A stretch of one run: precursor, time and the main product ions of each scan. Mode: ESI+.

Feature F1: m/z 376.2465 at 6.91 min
317.220 / 476; 316.217 / 830; 313.211 / 476; 291.004 / 312; 265.135 / 503; 265.108 / 489; 264.127 / 1000; 145.088 / 340; 138.984 / 385; 106.079 / 347

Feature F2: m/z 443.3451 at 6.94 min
441.214 / 1000; 320.101 / 500; 193.061 / 463; 191.078 / 420; 165.072 / 420; 149.074 / 543; 147.124 / 426; 142.943 / 660; 136.925 / 442; 124.123 / 495

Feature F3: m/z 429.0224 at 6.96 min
264.053 / 141; 263.089 / 103; 263.031 / 146; 263.003 / 114; 262.079 / 330; 262.025 / 1000; 234.034 / 98; 201.027 / 98; 168.011 / 470; 167.967 / 621

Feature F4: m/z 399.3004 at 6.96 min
399.302 / 1000; 396.926 / 100; 380.750 / 132; 357.163 / 78; 319.981 / 123; 315.167 / 95; 311.284 / 74; 246.987 / 75; 155.084 / 113; 123.117 / 97

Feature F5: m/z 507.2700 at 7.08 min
507.264 / 1000; 449.274 / 91; 429.186 / 113; 427.962 / 87; 397.162 / 107; 306.201 / 92; 259.114 / 90; 191.109 / 94; 156.060 / 108; 133.107 / 122

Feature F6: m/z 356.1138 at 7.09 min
300.049 / 181; 266.059 / 160; 190.137 / 156; 189.127 / 295; 175.109 / 316; 167.989 / 209; 149.030 / 222; 147.081 / 225; 133.067 / 1000; 105.072 / 172

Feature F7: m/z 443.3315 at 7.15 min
443.333 / 1000; 427.201 / 101; 342.008 / 67; 341.351 / 66; 327.196 / 99; 295.287 / 93; 249.088 / 65; 223.094 / 68; 195.101 / 88; 184.063 / 67

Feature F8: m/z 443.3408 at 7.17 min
443.334 / 1000; 401.238 / 99; 381.267 / 122; 328.189 / 100; 327.148 / 116; 203.102 / 100; 199.111 / 98; 152.994 / 135; 105.046 / 214; 102.109 / 127

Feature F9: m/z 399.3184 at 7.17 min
358.179 / 504; 292.969 / 527; 290.901 / 596; 286.963 / 596; 279.162 / 674; 271.966 / 512; 184.074 / 643; 171.084 / 721; 170.027 / 581; 105.075 / 1000

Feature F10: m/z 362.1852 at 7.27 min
362.190 / 1000; 360.398 / 119; 360.361 / 139; 340.340 / 120; 321.128 / 119; 303.119 / 155; 286.089 / 129; 267.099 / 162; 216.121 / 125; 195.109 / 149

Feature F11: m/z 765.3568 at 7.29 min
762.322 / 59; 761.565 / 26; 761.328 / 31; 709.394 / 101; 708.400 / 364; 707.393 / 1000; 707.268 / 27; 680.420 / 27; 197.934 / 26; 190.918 / 24

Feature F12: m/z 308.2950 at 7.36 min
308.296 / 194; 238.213 / 54; 196.053 / 77; 184.205 / 57; 168.996 / 89; 167.994 / 1000; 166.988 / 231; 136.026 / 53; 121.106 / 63; 113.980 / 168

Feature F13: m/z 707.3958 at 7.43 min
707.387 / 1000; 705.504 / 32; 705.372 / 198; 704.175 / 33; 579.371 / 37; 579.312 / 49; 492.224 / 38; 453.220 / 55; 273.142 / 36; 192.838 / 39

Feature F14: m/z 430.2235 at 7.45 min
413.188 / 500; 387.159 / 381; 329.074 / 583; 317.187 / 518; 284.182 / 367; 247.002 / 821; 179.117 / 1000; 155.003 / 427; 137.010 / 362; 109.093 / 404

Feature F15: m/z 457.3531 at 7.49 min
457.351 / 1000; 400.271 / 26; 391.269 / 26; 282.273 / 30; 230.099 / 34; 207.035 / 30; 205.078 / 28; 173.097 / 34; 167.073 / 25; 109.096 / 25

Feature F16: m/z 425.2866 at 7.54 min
425.291 / 1000; 382.320 / 119; 382.234 / 32; 181.115 / 37; 159.124 / 38; 155.074 / 60; 147.081 / 43; 137.094 / 30; 105.070 / 44; 95.087 / 33

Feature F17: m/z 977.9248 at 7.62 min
919.385 / 56; 825.622 / 47; 662.300 / 44; 661.297 / 101; 660.278 / 307; 659.283 / 1000; 638.306 / 79; 637.310 / 111; 582.264 / 48; 465.305 / 49

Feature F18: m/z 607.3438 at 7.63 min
551.330 / 380; 548.357 / 440; 435.243 / 725; 435.193 / 394; 435.132 / 456; 397.217 / 367; 379.164 / 1000; 242.092 / 370; 111.026 / 350; 101.062 / 364

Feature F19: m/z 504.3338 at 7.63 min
504.330 / 1000; 444.303 / 216; 392.208 / 115; 388.241 / 92; 332.170 / 138; 254.139 / 198; 236.131 / 141; 208.136 / 128; 190.125 / 124; 163.122 / 104

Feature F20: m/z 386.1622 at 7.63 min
260.013 / 1000; 191.149 / 229; 167.990 / 460; 166.987 / 278; 149.093 / 324; 135.082 / 708; 131.048 / 189; 117.093 / 178; 110.113 / 184; 107.040 / 246

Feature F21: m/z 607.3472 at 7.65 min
607.347 / 1000; 604.886 / 36; 488.360 / 31; 435.199 / 64; 379.185 / 36; 374.245 / 27; 268.117 / 34; 197.140 / 23; 140.078 / 28; 129.049 / 23

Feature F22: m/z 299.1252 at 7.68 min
258.155 / 109; 222.113 / 137; 207.041 / 107; 192.077 / 140; 186.999 / 327; 173.169 / 163; 149.089 / 135; 132.931 / 94; 130.939 / 1000; 96.956 / 146

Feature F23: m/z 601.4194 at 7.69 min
563.343 / 555; 447.297 / 593; 447.263 / 947; 409.287 / 506; 389.257 / 749; 389.234 / 692; 331.217 / 825; 307.204 / 677; 133.083 / 791; 117.089 / 1000

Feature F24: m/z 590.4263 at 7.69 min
588.458 / 234; 588.387 / 498; 587.401 / 1000; 530.349 / 444; 470.312 / 231; 280.148 / 266; 175.128 / 361; 117.090 / 436; 107.922 / 208; 99.087 / 289

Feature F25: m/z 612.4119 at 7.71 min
609.348 / 707; 609.297 / 782; 571.154 / 684; 569.349 / 1000; 558.011 / 730; 549.586 / 782; 293.193 / 692; 225.030 / 774; 216.178 / 722; 197.123 / 767

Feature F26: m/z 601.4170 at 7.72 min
563.329 / 444; 543.364 / 790; 543.328 / 506; 505.336 / 616; 409.239 / 686; 389.235 / 613; 331.180 / 504; 313.186 / 582; 301.204 / 1000; 175.124 / 413

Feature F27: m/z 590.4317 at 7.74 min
588.424 / 530; 588.371 / 415; 588.332 / 1000; 587.398 / 839; 587.343 / 478; 531.303 / 317; 479.218 / 446; 162.081 / 317; 117.089 / 809; 115.077 / 420

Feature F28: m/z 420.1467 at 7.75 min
420.145 / 327; 366.090 / 106; 364.088 / 207; 364.060 / 118; 317.081 / 105; 316.079 / 108; 260.024 / 164; 253.157 / 216; 167.995 / 221; 105.071 / 1000

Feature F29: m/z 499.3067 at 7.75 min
499.302 / 1000; 387.228 / 35; 338.249 / 28; 336.214 / 73; 335.216 / 116; 331.176 / 35; 193.098 / 31; 192.071 / 33; 187.005 / 28; 166.991 / 29

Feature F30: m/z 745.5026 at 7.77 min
745.499 / 1000; 743.447 / 85; 710.578 / 84; 709.481 / 77; 605.546 / 76; 604.528 / 88; 603.541 / 351; 436.169 / 81; 195.006 / 227; 95.088 / 77

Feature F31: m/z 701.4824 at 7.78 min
701.481 / 1000; 698.966 / 22; 660.276 / 40; 659.289 / 48; 640.454 / 22; 603.523 / 25; 395.292 / 21; 310.303 / 27; 310.262 / 22; 137.069 / 21

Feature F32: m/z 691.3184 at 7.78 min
691.311 / 1000; 687.565 / 118; 630.414 / 110; 395.315 / 110; 382.300 / 114; 378.296 / 170; 377.306 / 134; 181.045 / 74; 133.100 / 72; 115.091 / 200

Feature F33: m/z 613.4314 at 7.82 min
331.175 / 1000; 330.168 / 559; 309.291 / 477; 308.144 / 818; 280.228 / 450; 273.256 / 441; 262.166 / 409; 255.099 / 468; 251.096 / 491; 151.061 / 414

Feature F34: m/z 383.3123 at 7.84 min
338.343 / 903; 337.138 / 684; 195.092 / 710; 186.971 / 684; 177.159 / 772; 176.982 / 754; 159.130 / 754; 123.113 / 1000; 109.091 / 763; 107.091 / 877

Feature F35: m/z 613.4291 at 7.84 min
613.432 / 1000; 611.529 / 60; 498.319 / 62; 438.285 / 71; 262.143 / 72; 245.137 / 60; 235.800 / 77; 234.145 / 88; 210.076 / 63; 182.074 / 59

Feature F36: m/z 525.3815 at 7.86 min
474.823 / 493; 442.268 / 628; 412.049 / 814; 315.277 / 693; 268.301 / 557; 264.112 / 1000; 218.111 / 700; 214.046 / 664; 203.182 / 679; 133.062 / 671

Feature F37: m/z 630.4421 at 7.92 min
621.417 / 274; 563.372 / 284; 562.354 / 261; 447.295 / 1000; 389.251 / 309; 371.247 / 274; 303.190 / 244; 175.131 / 319; 157.129 / 274; 117.090 / 370

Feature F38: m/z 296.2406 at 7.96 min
296.237 / 1000; 225.152 / 45; 224.149 / 60; 211.135 / 107; 210.129 / 296; 190.156 / 52; 162.133 / 77; 150.056 / 47; 148.111 / 176; 134.100 / 307

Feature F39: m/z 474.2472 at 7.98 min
419.192 / 238; 418.212 / 254; 418.171 / 623; 325.161 / 138; 268.070 / 192; 252.162 / 192; 206.105 / 160; 191.152 / 1000; 173.136 / 231; 152.020 / 178

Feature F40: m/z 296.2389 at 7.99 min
296.242 / 1000; 239.170 / 126; 210.127 / 208; 197.119 / 90; 170.095 / 92; 162.127 / 102; 148.120 / 171; 134.095 / 204; 131.091 / 85; 120.081 / 156

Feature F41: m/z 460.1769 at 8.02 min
460.171 / 203; 357.119 / 86; 356.102 / 250; 293.184 / 200; 238.124 / 91; 237.124 / 1000; 209.127 / 326; 169.101 / 79; 159.084 / 82; 103.072 / 65

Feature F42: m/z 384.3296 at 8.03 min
226.133 / 628; 209.087 / 731; 189.168 / 692; 181.118 / 776; 162.160 / 558; 162.133 / 519; 137.130 / 821; 123.121 / 1000; 118.069 / 609; 100.074 / 635

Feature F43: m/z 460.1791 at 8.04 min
356.094 / 296; 293.168 / 184; 238.136 / 137; 237.127 / 1000; 215.138 / 271; 209.124 / 220; 190.071 / 166; 151.076 / 185; 145.077 / 141; 105.073 / 141

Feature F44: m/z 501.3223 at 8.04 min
289.192 / 643; 279.135 / 1000; 275.155 / 809; 247.091 / 853; 219.066 / 624; 197.171 / 624; 187.111 / 968; 173.138 / 656; 121.014 / 631; 95.090 / 631

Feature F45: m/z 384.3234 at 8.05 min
384.323 / 1000; 382.335 / 201; 382.283 / 143; 346.311 / 132; 302.241 / 121; 224.199 / 167; 209.173 / 121; 167.987 / 179; 165.052 / 179; 149.138 / 156

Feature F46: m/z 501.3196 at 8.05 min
501.319 / 1000; 499.318 / 84; 485.506 / 72; 389.953 / 84; 303.139 / 89; 261.106 / 73; 234.043 / 85; 193.068 / 74; 142.071 / 71; 137.046 / 105

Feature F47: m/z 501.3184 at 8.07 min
501.324 / 1000; 474.168 / 44; 441.152 / 43; 402.218 / 53; 372.165 / 43; 333.196 / 46; 294.188 / 49; 287.187 / 55; 197.069 / 104; 191.144 / 51

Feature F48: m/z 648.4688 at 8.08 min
646.439 / 790; 646.392 / 405; 590.399 / 1000; 590.338 / 644; 568.444 / 937; 568.388 / 532; 456.282 / 551; 137.103 / 513; 117.092 / 751; 115.078 / 720

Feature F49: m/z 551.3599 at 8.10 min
551.357 / 1000; 548.283 / 201; 491.331 / 262; 439.221 / 238; 351.153 / 208; 327.109 / 320; 267.076 / 205; 185.085 / 287; 179.118 / 171; 149.136 / 220

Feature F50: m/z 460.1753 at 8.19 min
460.181 / 273; 405.118 / 107; 404.124 / 380; 238.140 / 155; 237.131 / 1000; 222.105 / 85; 190.132 / 117; 189.131 / 496; 159.080 / 87; 129.071 / 73

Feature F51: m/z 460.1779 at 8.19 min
460.176 / 332; 405.115 / 109; 404.114 / 630; 238.128 / 250; 237.125 / 1000; 237.095 / 90; 190.127 / 146; 189.127 / 815; 189.102 / 94; 159.075 / 111

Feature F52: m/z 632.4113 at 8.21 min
632.412 / 1000; 572.402 / 334; 572.342 / 195; 460.260 / 218; 404.192 / 177; 308.158 / 223; 308.139 / 228; 293.176 / 261; 266.148 / 214; 244.126 / 206

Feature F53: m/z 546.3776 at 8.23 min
544.420 / 639; 544.389 / 364; 544.341 / 361; 436.246 / 399; 434.237 / 1000; 432.222 / 577; 388.235 / 364; 377.164 / 653; 183.056 / 784; 165.053 / 529

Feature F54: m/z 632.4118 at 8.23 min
632.407 / 1000; 630.412 / 204; 572.391 / 399; 570.372 / 129; 331.952 / 129; 308.169 / 188; 297.290 / 114; 262.148 / 274; 211.098 / 269; 200.857 / 111

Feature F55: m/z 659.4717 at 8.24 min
659.476 / 1000; 564.508 / 35; 563.494 / 67; 465.315 / 35; 368.213 / 66; 312.144 / 52; 294.136 / 36; 293.171 / 39; 210.098 / 44; 155.115 / 36

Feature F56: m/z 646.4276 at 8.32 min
646.424 / 1000; 587.409 / 108; 586.408 / 285; 534.304 / 109; 474.274 / 101; 338.344 / 105; 310.314 / 111; 308.153 / 87; 280.157 / 238; 234.149 / 79

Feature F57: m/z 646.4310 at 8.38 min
646.424 / 1000; 587.416 / 151; 586.408 / 375; 534.303 / 119; 526.383 / 126; 474.284 / 196; 280.157 / 218; 244.131 / 143; 234.147 / 171; 216.137 / 145

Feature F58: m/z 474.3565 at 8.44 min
474.353 / 1000; 472.380 / 30; 363.233 / 103; 362.292 / 32; 362.232 / 363; 250.096 / 51; 226.218 / 33; 215.073 / 30; 187.080 / 36; 136.123 / 30

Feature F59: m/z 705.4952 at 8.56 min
580.356 / 335; 579.367 / 787; 579.292 / 208; 564.518 / 216; 564.477 / 562; 563.476 / 1000; 453.224 / 552; 353.370 / 217; 352.359 / 909; 327.084 / 301

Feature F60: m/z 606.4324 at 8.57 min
434.292 / 510; 336.184 / 548; 323.169 / 245; 322.164 / 718; 295.209 / 654; 276.163 / 1000; 259.154 / 287; 258.146 / 476; 235.139 / 620; 217.121 / 388

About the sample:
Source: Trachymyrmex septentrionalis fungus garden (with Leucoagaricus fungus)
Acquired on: maXis
Sample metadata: health: healthy; method: UPLC C18 reversed phase, maXis Q-TOF, ESI positive; setting: North Carolina (colony collection site); extract: dichloromethane-methanol 2:1; material: fungus garden; latitude and longitude as deposited: 35.86 N, 78.76 W
Dataset: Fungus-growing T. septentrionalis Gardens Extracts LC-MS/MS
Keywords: Trachymyrmex septentrionalis
Repository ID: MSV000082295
